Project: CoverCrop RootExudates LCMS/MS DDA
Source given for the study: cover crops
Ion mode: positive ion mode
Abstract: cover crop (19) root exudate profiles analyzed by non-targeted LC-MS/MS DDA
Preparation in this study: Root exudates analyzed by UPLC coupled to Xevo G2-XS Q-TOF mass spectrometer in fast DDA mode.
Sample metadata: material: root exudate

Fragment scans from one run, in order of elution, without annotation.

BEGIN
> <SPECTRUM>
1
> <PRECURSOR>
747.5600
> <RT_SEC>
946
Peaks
747.569 | 100
737.517 | 3
719.526 | 3
708.370 | 7
706.507 | 2
698.462 | 3
687.555 | 3
583.892 | 3
553.367 | 3
463.309 | 3
431.074 | 3
408.252 | 5
380.244 | 4
351.214 | 3
350.221 | 6
335.901 | 3
326.855 | 3
305.116 | 3
236.168 | 3
212.128 | 2
168.054 | 2
END

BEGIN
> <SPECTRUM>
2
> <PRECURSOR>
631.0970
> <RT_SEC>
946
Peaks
594.298 | 65
591.426 | 33
571.551 | 37
515.919 | 50
483.937 | 41
459.159 | 33
452.086 | 100
393.033 | 37
301.066 | 33
269.249 | 33
178.117 | 78
108.085 | 50
END

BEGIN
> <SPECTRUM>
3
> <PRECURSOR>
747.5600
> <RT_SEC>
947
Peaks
736.477 | 75
727.503 | 81
707.033 | 50
701.526 | 56
679.433 | 83
656.430 | 56
640.427 | 56
591.379 | 86
578.312 | 64
578.124 | 67
577.241 | 50
575.339 | 53
472.811 | 89
467.309 | 67
445.275 | 56
440.944 | 67
387.249 | 61
385.948 | 83
310.279 | 53
299.970 | 67
289.242 | 100
244.165 | 78
229.011 | 69
217.200 | 50
211.091 | 56
186.127 | 50
113.075 | 50
89.061 | 56
END

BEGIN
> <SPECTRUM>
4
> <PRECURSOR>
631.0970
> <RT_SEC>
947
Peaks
603.325 | 33
591.503 | 33
590.554 | 34
586.205 | 41
566.699 | 100
530.227 | 67
389.305 | 43
281.033 | 31
269.946 | 36
176.966 | 31
END

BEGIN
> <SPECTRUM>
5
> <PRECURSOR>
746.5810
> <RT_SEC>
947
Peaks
737.502 | 21
726.000 | 100
718.522 | 20
705.456 | 20
678.605 | 29
648.282 | 78
624.463 | 22
604.619 | 42
600.422 | 20
547.339 | 28
511.829 | 23
505.347 | 27
476.819 | 27
446.289 | 23
434.438 | 22
369.212 | 32
234.168 | 20
186.118 | 22
172.106 | 39
117.091 | 20
END

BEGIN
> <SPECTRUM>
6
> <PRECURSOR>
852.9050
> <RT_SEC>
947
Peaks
852.904 | 100
834.930 | 6
833.553 | 7
833.200 | 5
824.508 | 4
815.842 | 7
811.887 | 6
807.534 | 6
768.649 | 13
735.015 | 5
702.904 | 4
691.756 | 9
465.257 | 5
343.215 | 6
286.774 | 4
275.062 | 5
123.937 | 6
103.073 | 6
END

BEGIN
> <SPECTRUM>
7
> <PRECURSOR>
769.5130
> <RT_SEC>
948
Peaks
769.517 | 100
756.195 | 1
742.482 | 1
709.686 | 1
706.641 | 1
687.129 | 1
681.535 | 1
679.584 | 1
626.686 | 1
625.581 | 1
623.246 | 1
615.532 | 1
569.104 | 1
496.388 | 1
493.174 | 1
491.029 | 1
441.225 | 1
436.965 | 1
426.041 | 1
406.489 | 1
402.045 | 1
293.994 | 1
248.163 | 2
157.104 | 1
END

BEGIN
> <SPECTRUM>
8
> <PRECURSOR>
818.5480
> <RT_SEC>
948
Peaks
818.555 | 100
794.942 | 2
770.525 | 2
738.969 | 2
734.984 | 2
727.168 | 4
701.516 | 2
677.367 | 3
668.475 | 3
661.450 | 2
656.427 | 3
650.365 | 2
647.608 | 2
523.178 | 2
484.344 | 4
435.282 | 3
433.240 | 3
380.944 | 4
376.843 | 2
298.249 | 5
273.931 | 2
END

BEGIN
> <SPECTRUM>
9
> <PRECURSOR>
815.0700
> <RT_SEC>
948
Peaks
815.067 | 100
782.664 | 3
769.566 | 3
730.152 | 3
688.676 | 2
678.351 | 4
651.434 | 3
638.116 | 5
621.419 | 3
594.985 | 10
585.080 | 3
563.327 | 3
541.492 | 3
538.488 | 2
524.995 | 3
467.297 | 2
448.293 | 2
442.118 | 2
389.744 | 2
388.237 | 3
367.282 | 2
349.252 | 6
343.224 | 4
307.023 | 4
244.165 | 9
233.166 | 4
111.116 | 3
101.103 | 3
END

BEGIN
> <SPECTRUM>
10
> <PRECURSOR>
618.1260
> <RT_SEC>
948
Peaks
600.335 | 17
596.893 | 22
590.410 | 19
553.889 | 100
536.925 | 28
504.320 | 21
466.293 | 25
424.267 | 17
418.909 | 17
389.977 | 34
362.067 | 17
295.323 | 24
284.275 | 35
283.271 | 21
222.084 | 22
END

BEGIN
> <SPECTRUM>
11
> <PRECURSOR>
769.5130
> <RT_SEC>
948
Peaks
769.516 | 100
755.566 | 2
744.000 | 3
739.635 | 4
734.118 | 2
728.951 | 1
728.504 | 1
726.914 | 2
690.579 | 1
685.603 | 1
685.572 | 1
640.660 | 1
600.676 | 2
595.131 | 2
561.360 | 1
530.806 | 1
519.174 | 3
514.180 | 1
505.331 | 1
468.378 | 1
462.251 | 1
437.775 | 3
389.247 | 2
357.155 | 2
352.740 | 2
219.030 | 1
157.098 | 2
64.980 | 2
END

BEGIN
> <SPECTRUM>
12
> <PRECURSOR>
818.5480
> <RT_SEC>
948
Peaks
818.549 | 100
813.605 | 2
797.994 | 3
781.480 | 2
779.604 | 2
760.604 | 2
756.527 | 2
750.169 | 3
670.463 | 2
661.452 | 3
634.460 | 3
563.087 | 3
520.370 | 4
518.104 | 3
506.094 | 3
475.006 | 2
470.955 | 3
467.050 | 3
408.208 | 2
407.240 | 3
322.245 | 3
162.041 | 3
END

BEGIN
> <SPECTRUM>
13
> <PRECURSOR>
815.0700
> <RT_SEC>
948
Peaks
815.071 | 100
805.987 | 2
737.505 | 2
737.339 | 3
732.946 | 4
682.000 | 2
668.104 | 2
661.475 | 3
651.442 | 3
647.420 | 4
609.230 | 2
604.909 | 2
567.443 | 2
552.513 | 4
551.285 | 7
525.850 | 3
453.296 | 2
442.041 | 2
371.969 | 3
331.222 | 4
315.869 | 2
313.004 | 2
244.937 | 3
237.152 | 3
186.140 | 4
150.094 | 2
END

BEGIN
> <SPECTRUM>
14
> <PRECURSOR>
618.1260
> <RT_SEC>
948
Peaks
600.530 | 44
597.149 | 48
577.346 | 33
550.245 | 39
488.812 | 33
441.158 | 39
363.147 | 35
360.056 | 41
357.204 | 33
335.194 | 37
283.269 | 61
273.000 | 63
261.115 | 37
245.128 | 100
229.077 | 39
222.098 | 78
END

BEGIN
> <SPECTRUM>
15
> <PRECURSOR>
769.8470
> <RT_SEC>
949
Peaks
769.853 | 100
761.909 | 3
759.500 | 2
756.134 | 1
750.508 | 1
743.517 | 1
726.588 | 1
704.854 | 1
691.133 | 1
663.430 | 1
619.888 | 1
584.432 | 1
552.370 | 1
552.011 | 1
551.502 | 2
534.751 | 1
510.231 | 1
498.597 | 1
497.093 | 1
472.106 | 1
432.279 | 1
395.035 | 1
125.986 | 1
64.974 | 1
END

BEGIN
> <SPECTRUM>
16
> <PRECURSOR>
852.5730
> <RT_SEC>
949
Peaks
852.574 | 100
849.951 | 5
837.248 | 4
828.884 | 4
824.558 | 5
772.687 | 4
768.490 | 3
724.592 | 4
687.414 | 4
561.481 | 3
407.071 | 5
381.376 | 3
331.117 | 3
249.891 | 4
191.861 | 3
END

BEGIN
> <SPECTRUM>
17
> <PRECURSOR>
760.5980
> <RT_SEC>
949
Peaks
760.604 | 100
744.237 | 3
720.603 | 2
716.485 | 2
700.624 | 2
694.457 | 5
690.813 | 2
669.484 | 3
662.425 | 10
607.416 | 4
603.531 | 5
581.968 | 3
506.062 | 2
404.175 | 2
314.984 | 2
265.151 | 2
219.006 | 2
217.124 | 2
203.086 | 3
117.098 | 4
END

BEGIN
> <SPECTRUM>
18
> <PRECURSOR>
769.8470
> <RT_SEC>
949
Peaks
769.853 | 100
767.744 | 1
750.511 | 1
717.728 | 1
714.847 | 1
692.591 | 2
641.284 | 1
639.958 | 1
636.075 | 1
621.895 | 1
617.347 | 1
444.945 | 1
416.161 | 1
405.867 | 1
392.256 | 1
330.222 | 1
221.039 | 1
219.043 | 1
END

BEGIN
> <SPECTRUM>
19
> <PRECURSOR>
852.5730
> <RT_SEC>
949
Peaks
852.571 | 100
847.531 | 3
846.612 | 5
835.825 | 11
808.709 | 7
773.641 | 3
739.653 | 3
594.425 | 3
486.451 | 6
482.389 | 5
435.123 | 4
396.898 | 4
370.294 | 4
297.079 | 3
180.102 | 3
END

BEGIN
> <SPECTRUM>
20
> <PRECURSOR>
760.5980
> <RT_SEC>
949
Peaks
760.605 | 100
733.563 | 2
730.408 | 2
715.412 | 2
688.539 | 2
668.438 | 2
641.401 | 2
607.751 | 2
576.465 | 2
519.981 | 2
505.125 | 2
499.155 | 2
489.352 | 2
480.331 | 2
409.253 | 2
336.936 | 2
302.710 | 3
292.132 | 2
237.117 | 3
210.110 | 3
175.136 | 2
137.110 | 2
117.091 | 2
116.075 | 2
108.081 | 3
100.111 | 2
END

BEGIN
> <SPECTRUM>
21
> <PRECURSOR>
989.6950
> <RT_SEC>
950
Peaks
938.680 | 33
905.576 | 67
853.979 | 49
845.048 | 64
836.840 | 44
770.190 | 44
673.995 | 100
616.179 | 40
417.032 | 44
411.997 | 56
351.030 | 47
243.147 | 55
END

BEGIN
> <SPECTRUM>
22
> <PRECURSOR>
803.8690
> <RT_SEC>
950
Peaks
803.861 | 100
802.062 | 6
770.193 | 5
760.608 | 4
737.445 | 4
730.579 | 4
696.923 | 6
667.678 | 6
664.420 | 5
602.418 | 4
580.272 | 7
575.303 | 6
575.275 | 5
422.925 | 4
365.894 | 4
210.999 | 5
193.090 | 5
188.138 | 4
END

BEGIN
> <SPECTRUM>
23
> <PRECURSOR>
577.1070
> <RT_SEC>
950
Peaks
518.980 | 6
447.314 | 5
425.089 | 8
416.052 | 5
415.046 | 7
400.967 | 9
366.238 | 5
359.069 | 5
356.078 | 36
356.059 | 6
355.092 | 11
355.074 | 87
355.036 | 6
283.048 | 6
283.037 | 7
282.050 | 11
281.051 | 59
267.012 | 8
266.993 | 10
224.266 | 10
222.092 | 18
221.085 | 100
147.075 | 6
147.066 | 10
147.057 | 7
147.006 | 5
133.083 | 6
73.050 | 7
END

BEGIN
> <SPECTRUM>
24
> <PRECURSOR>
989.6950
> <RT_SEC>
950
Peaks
989.683 | 100
948.951 | 2
942.860 | 3
938.956 | 2
905.628 | 2
797.540 | 2
757.509 | 2
480.521 | 2
END

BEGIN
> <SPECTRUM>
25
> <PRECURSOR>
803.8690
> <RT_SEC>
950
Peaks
803.875 | 100
776.502 | 3
767.358 | 3
736.336 | 5
735.953 | 2
729.565 | 4
719.577 | 3
719.132 | 5
695.110 | 4
682.197 | 3
633.318 | 3
617.581 | 3
544.135 | 3
531.947 | 3
369.229 | 3
325.306 | 2
275.168 | 4
226.954 | 2
END

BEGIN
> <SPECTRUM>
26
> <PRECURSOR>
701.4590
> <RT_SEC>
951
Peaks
681.427 | 35
676.262 | 28
638.534 | 44
635.040 | 25
630.463 | 100
582.232 | 28
550.924 | 25
547.108 | 31
523.309 | 24
503.325 | 29
295.971 | 29
133.090 | 29
114.058 | 28
END

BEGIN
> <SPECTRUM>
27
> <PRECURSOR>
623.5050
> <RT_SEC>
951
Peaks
606.227 | 19
556.228 | 17
529.504 | 100
447.296 | 19
417.035 | 16
299.013 | 16
274.146 | 15
END

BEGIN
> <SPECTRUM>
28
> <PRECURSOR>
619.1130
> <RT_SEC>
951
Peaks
616.534 | 23
614.617 | 29
602.117 | 31
592.316 | 26
490.929 | 38
345.247 | 21
291.213 | 44
283.269 | 27
283.257 | 31
239.150 | 100
END

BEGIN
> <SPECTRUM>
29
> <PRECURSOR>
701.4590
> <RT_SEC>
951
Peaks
696.738 | 83
691.475 | 61
686.103 | 44
681.438 | 73
643.420 | 46
617.354 | 59
613.554 | 68
605.740 | 46
562.327 | 59
533.182 | 51
495.705 | 46
491.747 | 93
426.368 | 44
414.966 | 68
407.206 | 49
353.220 | 73
340.228 | 63
327.327 | 51
302.155 | 46
279.194 | 100
208.805 | 56
187.989 | 56
133.089 | 49
END

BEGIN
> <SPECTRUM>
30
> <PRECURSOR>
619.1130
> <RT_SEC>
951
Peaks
605.309 | 30
594.143 | 65
560.322 | 40
536.989 | 30
536.975 | 37
467.271 | 32
446.330 | 48
398.018 | 62
382.660 | 35
379.908 | 53
284.289 | 50
281.034 | 33
255.239 | 34
255.230 | 28
253.154 | 100
239.150 | 50
164.039 | 43
133.089 | 32
END

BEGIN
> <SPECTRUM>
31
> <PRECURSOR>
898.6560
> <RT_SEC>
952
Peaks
898.657 | 100
863.815 | 14
856.500 | 14
776.500 | 12
758.908 | 13
729.492 | 14
724.503 | 14
677.468 | 16
661.466 | 10
624.922 | 9
597.815 | 18
558.980 | 12
548.354 | 9
533.984 | 12
348.257 | 10
339.037 | 10
236.149 | 14
215.140 | 17
174.996 | 9
104.111 | 20
103.037 | 14
END

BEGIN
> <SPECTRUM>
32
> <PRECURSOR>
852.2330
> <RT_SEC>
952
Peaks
852.243 | 100
839.329 | 5
823.880 | 4
823.541 | 4
806.609 | 4
800.817 | 5
793.526 | 4
733.742 | 4
723.719 | 4
683.123 | 5
626.033 | 5
592.718 | 4
548.891 | 4
506.342 | 5
427.434 | 4
368.748 | 4
213.011 | 4
173.051 | 4
97.101 | 7
END

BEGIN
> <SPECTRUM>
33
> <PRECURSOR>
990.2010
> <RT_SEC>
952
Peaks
990.190 | 100
896.329 | 3
868.675 | 3
865.912 | 2
832.667 | 7
788.196 | 3
787.591 | 8
740.600 | 3
705.475 | 3
704.183 | 7
652.122 | 4
618.075 | 3
467.839 | 3
431.886 | 2
END

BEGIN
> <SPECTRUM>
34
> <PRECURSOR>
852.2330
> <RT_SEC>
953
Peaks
852.239 | 100
835.017 | 16
820.090 | 10
807.297 | 10
788.619 | 9
769.973 | 15
697.149 | 11
531.160 | 13
371.324 | 15
216.145 | 17
END

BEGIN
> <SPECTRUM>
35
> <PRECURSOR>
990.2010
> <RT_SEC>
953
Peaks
988.617 | 16
969.300 | 24
944.725 | 13
942.617 | 12
922.097 | 13
733.469 | 14
667.545 | 12
657.112 | 12
498.081 | 12
481.152 | 31
433.272 | 100
174.128 | 29
133.078 | 16
END

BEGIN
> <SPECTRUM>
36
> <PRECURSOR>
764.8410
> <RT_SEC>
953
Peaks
764.839 | 100
739.135 | 5
721.598 | 6
683.956 | 11
652.741 | 5
591.476 | 7
553.885 | 8
536.430 | 11
505.322 | 9
322.178 | 6
309.198 | 5
269.249 | 5
253.164 | 7
252.184 | 5
246.258 | 6
226.956 | 8
215.140 | 16
157.120 | 9
99.079 | 6
END

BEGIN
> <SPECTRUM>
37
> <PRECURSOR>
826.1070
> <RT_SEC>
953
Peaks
826.116 | 100
824.572 | 4
804.196 | 8
803.545 | 8
780.531 | 5
775.240 | 5
767.996 | 5
741.544 | 7
741.089 | 7
728.990 | 5
568.992 | 4
554.135 | 4
515.664 | 4
508.200 | 4
505.334 | 4
481.252 | 4
470.872 | 8
377.174 | 5
217.087 | 4
59.048 | 4
END

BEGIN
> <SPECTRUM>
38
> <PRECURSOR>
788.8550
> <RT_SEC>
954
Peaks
777.510 | 29
769.857 | 45
769.364 | 36
758.488 | 33
752.718 | 28
747.642 | 61
721.551 | 30
720.931 | 26
704.912 | 28
682.563 | 41
667.441 | 29
667.243 | 48
660.630 | 43
570.871 | 29
561.475 | 35
486.163 | 28
417.284 | 26
355.220 | 68
339.253 | 30
311.961 | 32
298.258 | 88
139.148 | 43
117.095 | 30
74.103 | 100
END

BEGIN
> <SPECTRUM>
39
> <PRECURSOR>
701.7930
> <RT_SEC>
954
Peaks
685.233 | 73
682.201 | 83
678.764 | 100
594.635 | 67
552.358 | 87
481.185 | 90
430.913 | 60
424.228 | 60
416.894 | 60
377.308 | 70
219.755 | 73
203.056 | 60
177.125 | 77
149.059 | 100
123.040 | 93
END

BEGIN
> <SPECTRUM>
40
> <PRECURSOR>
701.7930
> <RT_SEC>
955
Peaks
649.404 | 40
636.546 | 50
621.488 | 42
619.414 | 40
577.871 | 44
560.266 | 40
503.290 | 48
447.319 | 77
445.817 | 38
344.343 | 69
291.221 | 44
226.956 | 44
191.139 | 100
133.090 | 81
END

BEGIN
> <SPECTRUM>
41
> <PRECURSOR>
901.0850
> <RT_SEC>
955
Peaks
882.704 | 72
858.475 | 81
855.691 | 56
828.717 | 56
819.539 | 53
808.986 | 92
797.543 | 53
748.220 | 50
735.626 | 50
728.566 | 69
696.162 | 53
347.148 | 58
274.031 | 50
269.958 | 75
109.978 | 100
100.116 | 56
57.033 | 58
END

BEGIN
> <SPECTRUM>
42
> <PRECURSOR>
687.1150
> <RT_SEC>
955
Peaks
687.121 | 100
667.462 | 6
630.780 | 3
577.009 | 6
425.205 | 4
311.937 | 4
303.155 | 5
217.084 | 3
166.991 | 3
89.063 | 5
END

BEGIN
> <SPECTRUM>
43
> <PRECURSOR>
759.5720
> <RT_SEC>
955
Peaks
759.575 | 100
743.945 | 6
718.969 | 5
713.431 | 5
687.453 | 5
640.456 | 4
640.383 | 5
624.033 | 5
592.560 | 5
554.214 | 5
547.343 | 5
431.080 | 4
425.300 | 5
416.026 | 4
355.082 | 5
230.077 | 5
123.939 | 7
117.092 | 4
END

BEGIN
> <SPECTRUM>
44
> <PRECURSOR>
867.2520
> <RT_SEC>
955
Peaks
867.244 | 100
847.209 | 10
838.582 | 12
822.548 | 19
786.912 | 8
782.553 | 8
769.852 | 13
750.174 | 9
736.825 | 13
707.132 | 8
634.390 | 17
621.031 | 8
595.080 | 9
564.317 | 8
124.090 | 8
72.094 | 16
END

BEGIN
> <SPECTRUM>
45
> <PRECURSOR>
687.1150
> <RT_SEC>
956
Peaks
682.724 | 68
667.020 | 93
628.355 | 41
587.129 | 45
557.066 | 50
551.712 | 45
528.295 | 41
418.952 | 41
408.245 | 70
333.190 | 52
324.042 | 48
281.744 | 100
231.093 | 41
228.944 | 41
224.894 | 41
189.088 | 55
133.087 | 45
END

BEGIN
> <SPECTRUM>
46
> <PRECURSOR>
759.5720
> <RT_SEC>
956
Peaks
755.988 | 66
745.649 | 57
741.478 | 63
738.494 | 66
727.436 | 94
724.651 | 94
613.186 | 60
551.914 | 77
549.450 | 60
504.372 | 94
493.532 | 97
489.967 | 57
456.314 | 63
445.129 | 94
370.038 | 51
329.881 | 69
319.237 | 100
215.061 | 66
118.091 | 57
END

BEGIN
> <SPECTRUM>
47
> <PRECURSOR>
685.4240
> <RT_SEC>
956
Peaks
681.924 | 43
670.961 | 85
668.964 | 80
644.630 | 65
640.883 | 39
622.420 | 52
621.425 | 100
612.408 | 39
612.326 | 43
604.966 | 41
554.367 | 39
500.096 | 57
482.957 | 46
476.169 | 41
473.066 | 41
467.308 | 41
438.286 | 57
405.125 | 57
383.041 | 50
351.219 | 43
231.160 | 61
230.242 | 39
156.819 | 39
87.041 | 48
END

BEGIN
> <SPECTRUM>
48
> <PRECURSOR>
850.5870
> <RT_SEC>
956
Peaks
850.590 | 24
845.902 | 33
792.180 | 32
782.551 | 31
779.527 | 23
775.876 | 23
766.488 | 31
751.496 | 37
735.491 | 35
701.923 | 26
699.388 | 29
667.783 | 67
607.397 | 31
595.383 | 27
578.380 | 100
566.286 | 27
564.395 | 44
563.396 | 50
441.283 | 53
375.079 | 23
330.220 | 38
329.231 | 35
325.299 | 26
117.093 | 24
END

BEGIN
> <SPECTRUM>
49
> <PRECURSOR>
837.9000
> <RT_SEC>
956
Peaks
837.894 | 100
800.135 | 5
764.629 | 4
712.979 | 5
687.446 | 5
589.391 | 5
504.379 | 4
233.185 | 5
END

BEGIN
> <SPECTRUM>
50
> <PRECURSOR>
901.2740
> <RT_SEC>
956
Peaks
901.279 | 100
860.136 | 4
858.594 | 5
852.611 | 8
845.297 | 5
832.936 | 4
820.869 | 4
797.864 | 5
772.876 | 5
748.933 | 4
718.396 | 4
708.969 | 11
684.172 | 6
462.109 | 9
370.267 | 4
277.197 | 4
END

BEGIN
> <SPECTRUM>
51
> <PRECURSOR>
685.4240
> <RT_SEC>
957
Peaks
685.421 | 72
668.494 | 46
663.052 | 31
645.533 | 39
644.524 | 61
641.931 | 39
632.427 | 72
622.380 | 34
612.423 | 59
539.471 | 39
535.892 | 34
524.348 | 33
518.986 | 36
514.035 | 85
506.357 | 100
458.314 | 54
447.302 | 36
438.785 | 41
437.263 | 38
430.984 | 51
380.246 | 33
317.938 | 31
289.109 | 46
247.883 | 56
157.101 | 39
117.096 | 39
END
